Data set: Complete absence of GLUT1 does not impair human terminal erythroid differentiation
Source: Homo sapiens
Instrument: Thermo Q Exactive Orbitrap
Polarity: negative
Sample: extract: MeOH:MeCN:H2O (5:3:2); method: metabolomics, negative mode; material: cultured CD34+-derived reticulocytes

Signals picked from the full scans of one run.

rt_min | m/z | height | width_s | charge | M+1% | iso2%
3.76 | 199.1331 | 2.0e4 | 12 | - | - | -
3.76 | 256.9220 | 1.9e4 | 3 | - | - | -
3.76 | 303.9035 | 1.7e4 | 2 | - | - | -
3.77 | 301.9072 | 6.4e4 | 3 | - | - | -
3.77 | 317.9220 | 6.1e4 | 4 | - | - | -
3.77 | 124.9669 | 5.2e4 | 3 | - | - | -
3.77 | 299.9115 | 5.0e4 | 3 | - | - | -
3.77 | 78.9640 | 4.4e4 | 3 | - | - | -
3.77 | 154.9175 | 4.4e4 | 2 | - | - | -
3.77 | 296.8827 | 3.2e4 | 3 | - | - | -
3.77 | 254.9607 | 2.9e4 | 7 | - | - | -
3.77 | 173.9565 | 2.8e4 | 12 | - | - | -
3.77 | 240.0811 | 2.7e4 | 13 | - | - | -
3.77 | 141.9812 | 2.7e4 | 4 | - | - | -
3.77 | 213.1489 | 2.7e4 | 12 | - | - | -
3.77 | 132.0288 | 2.6e4 | 7 | - | - | -
3.77 | 74.0231 | 2.6e4 | 6 | - | - | -
3.77 | 199.9528 | 2.4e4 | 6 | - | - | -
3.77 | 294.8957 | 2.3e4 | 3 | - | - | -
3.77 | 274.8887 | 2.2e4 | 2 | - | - | -
3.77 | 342.8852 | 2.1e4 | 2 | - | - | -
3.77 | 306.0763 | 2.1e4 | 4 | - | - | -
3.77 | 147.9453 | 2.0e4 | 4 | - | - | -
3.77 | 224.9469 | 2.0e4 | 2 | - | - | -
3.77 | 97.9743 | 1.9e4 | 2 | - | - | -
3.77 | 136.0390 | 1.7e4 | 7 | - | - | -
3.77 | 112.9358 | 1.4e4 | 4 | - | - | -
3.78 | 118.9406 | 4.2e4 | 3 | - | - | -
3.78 | 164.8880 | 3.2e4 | 2 | - | - | -
3.78 | 374.8596 | 3.2e4 | 3 | - | - | -
3.78 | 314.8938 | 3.2e4 | 4 | - | - | -
3.78 | 133.0128 | 3.0e4 | 6 | - | - | -
3.78 | 174.8861 | 2.9e4 | 10 | - | - | -
3.78 | 265.1478 | 2.0e4 | 3 | - | - | -
3.78 | 231.1750 | 1.7e4 | 6 | - | - | -
3.78 | 340.7959 | 1.7e4 | 4 | - | - | -
3.78 | 132.9450 | 1.4e4 | 9 | - | - | -
3.78 | 270.9348 | 1.2e4 | 6 | - | - | -
3.78 | 294.8869 | 1.2e4 | 4 | - | - | -
3.78 | 156.8936 | 5.7e4 | 7 | - | - | -
